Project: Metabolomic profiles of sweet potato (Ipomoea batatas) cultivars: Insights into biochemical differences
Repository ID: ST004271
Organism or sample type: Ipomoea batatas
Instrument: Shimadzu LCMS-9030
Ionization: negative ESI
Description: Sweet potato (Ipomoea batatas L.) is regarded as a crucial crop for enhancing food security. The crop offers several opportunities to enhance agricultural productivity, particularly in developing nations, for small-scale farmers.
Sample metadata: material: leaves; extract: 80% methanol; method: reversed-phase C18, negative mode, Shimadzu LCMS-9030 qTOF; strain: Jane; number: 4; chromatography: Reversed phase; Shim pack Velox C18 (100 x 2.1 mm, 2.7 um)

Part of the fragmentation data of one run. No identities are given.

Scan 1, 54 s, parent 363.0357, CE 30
{191.0564 [59] 133.0152 [100] 115.0044 [98]}

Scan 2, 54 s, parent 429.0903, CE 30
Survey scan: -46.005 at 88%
{191.0550 [100] 185.0173 [5]}

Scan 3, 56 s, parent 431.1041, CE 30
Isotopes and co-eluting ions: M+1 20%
{298.2021 [31] 192.0597 [100]}

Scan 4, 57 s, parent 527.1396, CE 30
{191.0542 [19] 185.0222 [100] 110.9834 [20]}

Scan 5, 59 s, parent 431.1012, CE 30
{385.1964 [30] 192.0591 [55] 191.0573 [100]}

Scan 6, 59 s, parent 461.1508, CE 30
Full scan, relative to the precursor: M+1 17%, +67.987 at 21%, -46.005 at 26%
{451.1374 [100]}

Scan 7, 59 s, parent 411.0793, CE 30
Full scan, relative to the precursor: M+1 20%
{191.0554 [100]}

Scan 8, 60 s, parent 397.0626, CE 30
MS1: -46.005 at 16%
{159.0292 [100]}

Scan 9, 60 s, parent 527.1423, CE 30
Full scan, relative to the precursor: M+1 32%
{191.0562 [29] 185.0221 [100] 110.9856 [25]}

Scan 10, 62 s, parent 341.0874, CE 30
{161.0251 [100]}

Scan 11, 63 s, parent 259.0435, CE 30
{191.0571 [100]}

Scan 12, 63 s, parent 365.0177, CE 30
{210.9917 [100]}

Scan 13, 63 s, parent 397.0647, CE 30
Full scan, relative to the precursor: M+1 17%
{153.0198 [100]}

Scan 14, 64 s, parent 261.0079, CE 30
{119.0494 [100]}

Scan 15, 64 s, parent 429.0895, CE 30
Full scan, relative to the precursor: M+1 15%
{191.1362 [4] 191.0560 [100]}

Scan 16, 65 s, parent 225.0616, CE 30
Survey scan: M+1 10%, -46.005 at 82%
{144.1513 [100]}

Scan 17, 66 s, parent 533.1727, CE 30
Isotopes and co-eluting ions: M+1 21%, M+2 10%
{191.0559 [100] 161.0239 [5]}

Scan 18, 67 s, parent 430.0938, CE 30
{192.0597 [63] 191.0552 [100]}

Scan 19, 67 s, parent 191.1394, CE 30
{127.0393 [100] 109.0294 [71] 108.0208 [79]}

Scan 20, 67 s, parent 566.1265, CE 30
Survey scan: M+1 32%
{306.0771 [84] 132.9804 [100]}

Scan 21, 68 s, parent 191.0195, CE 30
{127.0386 [100]}

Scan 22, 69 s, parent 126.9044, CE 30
{126.9042 [100]}

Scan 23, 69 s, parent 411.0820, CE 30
{191.0569 [100]}

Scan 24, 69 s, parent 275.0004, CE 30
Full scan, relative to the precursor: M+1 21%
{191.0546 [100]}

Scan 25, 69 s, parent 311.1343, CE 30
{191.0563 [100]}

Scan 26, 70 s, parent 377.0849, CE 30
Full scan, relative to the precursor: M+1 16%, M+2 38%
{143.3030 [100]}

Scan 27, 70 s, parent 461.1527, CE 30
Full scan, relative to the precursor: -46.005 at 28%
{128.0329 [100]}

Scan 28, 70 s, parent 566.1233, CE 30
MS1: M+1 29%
{306.0735 [100]}

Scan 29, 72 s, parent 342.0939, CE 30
{162.0285 [81] 161.0238 [100] 136.0466 [87]}

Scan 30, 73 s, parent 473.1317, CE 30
{189.0571 [100]}

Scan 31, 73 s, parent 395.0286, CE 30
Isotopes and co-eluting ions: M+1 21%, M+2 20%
{241.0036 [81] 153.0176 [100]}

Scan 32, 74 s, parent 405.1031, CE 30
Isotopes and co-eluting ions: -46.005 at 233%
{191.0565 [100]}

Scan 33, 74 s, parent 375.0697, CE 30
{201.0166 [100]}

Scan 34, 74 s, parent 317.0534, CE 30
{173.0463 [100]}

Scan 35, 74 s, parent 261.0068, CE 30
{119.0487 [100]}

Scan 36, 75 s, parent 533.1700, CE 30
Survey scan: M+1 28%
{391.5471 [5] 191.0560 [100]}

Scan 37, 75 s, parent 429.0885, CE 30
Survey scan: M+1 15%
{191.0558 [100]}

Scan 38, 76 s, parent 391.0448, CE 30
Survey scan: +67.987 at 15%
{216.9902 [100] 179.0357 [36]}

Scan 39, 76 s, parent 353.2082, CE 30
{191.0556 [100] 179.0347 [30] 135.0446 [72] 134.0364 [8]}

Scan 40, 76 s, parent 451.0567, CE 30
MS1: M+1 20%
{191.0558 [100] 179.0335 [47]}

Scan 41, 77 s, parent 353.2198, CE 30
{191.0560 [100] 179.0348 [31] 161.0246 [4] 135.0447 [81] 134.0369 [8]}

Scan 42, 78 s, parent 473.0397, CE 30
{375.0662 [69] 201.0169 [45] 191.0554 [71] 179.0351 [100] 173.0467 [30]}

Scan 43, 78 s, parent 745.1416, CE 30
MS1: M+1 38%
{391.0432 [100] 375.0699 [47] 353.0845 [16]}

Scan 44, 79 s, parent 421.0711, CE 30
{375.0689 [90] 201.0164 [100] 179.0350 [21] 157.0259 [16] 135.0453 [28] 134.0368 [12]}

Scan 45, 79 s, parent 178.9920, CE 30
{135.0468 [100]}

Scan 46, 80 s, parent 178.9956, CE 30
{134.0363 [100]}

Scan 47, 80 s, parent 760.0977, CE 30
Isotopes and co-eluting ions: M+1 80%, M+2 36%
{760.0987 [54] 408.0114 [93] 407.0059 [100] 406.0021 [42]}

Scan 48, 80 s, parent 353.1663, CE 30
{191.0558 [100] 179.0347 [33] 135.0447 [85] 134.0368 [9]}

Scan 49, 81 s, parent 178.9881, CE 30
{135.0446 [100]}

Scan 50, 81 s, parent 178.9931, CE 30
{134.0356 [100]}

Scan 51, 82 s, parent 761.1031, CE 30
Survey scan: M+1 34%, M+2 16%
{409.0173 [11] 407.0064 [100]}

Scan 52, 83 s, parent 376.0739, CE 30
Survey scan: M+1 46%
{342.8565 [14] 202.0205 [100] 201.0179 [70] 180.0380 [58] 157.0263 [32] 136.0484 [39] 135.0448 [43]}

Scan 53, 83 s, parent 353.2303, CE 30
{191.0559 [100] 179.0347 [33] 135.0448 [80] 134.0369 [9]}

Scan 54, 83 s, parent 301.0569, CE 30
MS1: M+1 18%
{168.0086 [57] 167.9845 [24] 149.9955 [100] 125.0256 [97] 124.0144 [40]}

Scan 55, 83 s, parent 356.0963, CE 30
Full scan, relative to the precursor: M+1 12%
{194.0618 [78] 193.0611 [93] 191.0557 [61] 137.8198 [28] 136.0483 [100]}

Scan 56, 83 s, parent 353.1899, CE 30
{191.0559 [100] 179.0346 [32] 135.0447 [81] 134.0371 [8]}

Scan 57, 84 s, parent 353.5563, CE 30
{192.0590 [39] 191.0562 [100] 180.0388 [20] 179.0346 [31] 171.0280 [4] 136.0482 [36] 135.0443 [99] 134.0378 [10] 127.0384 [6]}

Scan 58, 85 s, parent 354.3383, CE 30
{192.0596 [79] 191.0558 [100] 180.0382 [34] 179.0354 [22] 173.0452 [5] 162.0275 [4] 136.0481 [70] 135.0447 [79] 134.0358 [7] 127.0396 [6]}

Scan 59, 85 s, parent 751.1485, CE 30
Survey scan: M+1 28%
{375.0708 [100]}

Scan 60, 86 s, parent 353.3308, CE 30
{191.0559 [100] 179.0346 [33] 135.0448 [83] 134.0370 [10]}

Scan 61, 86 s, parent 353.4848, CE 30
{192.0603 [5] 191.0559 [100] 179.0349 [35] 173.0453 [5] 135.0447 [90] 134.0368 [12] 127.0391 [6]}

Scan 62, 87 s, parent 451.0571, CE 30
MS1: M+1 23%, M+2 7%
{353.0853 [8] 191.0563 [100] 179.0351 [48] 135.0446 [13]}

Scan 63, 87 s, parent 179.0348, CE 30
{134.0362 [100]}

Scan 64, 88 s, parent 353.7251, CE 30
{192.0593 [93] 191.0560 [100] 180.0380 [36] 179.0348 [30] 173.0456 [4] 136.0480 [69] 135.0443 [73] 134.0370 [9]}

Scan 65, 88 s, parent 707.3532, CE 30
{353.0882 [100] 191.0558 [54] 179.0349 [30] 135.0446 [5]}

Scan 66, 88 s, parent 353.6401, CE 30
{192.0593 [79] 191.0560 [100] 180.0378 [39] 179.0347 [30] 173.0456 [5] 162.0263 [5] 136.0480 [70] 135.0446 [86] 134.0368 [11] 128.0430 [4] 127.0386 [6]}

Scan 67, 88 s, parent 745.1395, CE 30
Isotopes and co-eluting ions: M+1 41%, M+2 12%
{745.1317 [4] 391.0443 [100] 375.0695 [22] 353.0874 [11]}

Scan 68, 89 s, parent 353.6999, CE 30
{192.0594 [91] 191.0558 [100] 180.0384 [43] 179.0345 [37] 162.0281 [4] 136.0481 [76] 135.0446 [77] 134.0361 [10] 111.0445 [4]}

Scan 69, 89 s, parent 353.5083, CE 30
{192.0594 [17] 191.0560 [100] 180.0385 [7] 179.0345 [27] 136.0485 [20] 135.0446 [95] 134.0368 [12]}

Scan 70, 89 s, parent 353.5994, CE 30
{192.0591 [79] 191.0562 [100] 180.0383 [29] 179.0337 [24] 173.0447 [5] 162.0280 [5] 161.0233 [4] 136.0480 [74] 135.0446 [80] 134.0373 [9] 127.0389 [7]}

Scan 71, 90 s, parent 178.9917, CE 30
{135.1423 [100]}

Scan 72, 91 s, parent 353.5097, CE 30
{192.0597 [14] 191.0555 [100] 180.0374 [7] 179.0341 [32] 136.0476 [13] 135.0447 [85] 134.0369 [12] 127.0394 [6]}

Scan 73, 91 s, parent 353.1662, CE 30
{191.0559 [100] 179.0347 [32] 161.0240 [4] 135.0447 [82] 134.0368 [9]}

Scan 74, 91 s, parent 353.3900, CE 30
{191.0560 [100] 179.0348 [30] 161.0238 [5] 135.0448 [86] 134.0368 [10]}
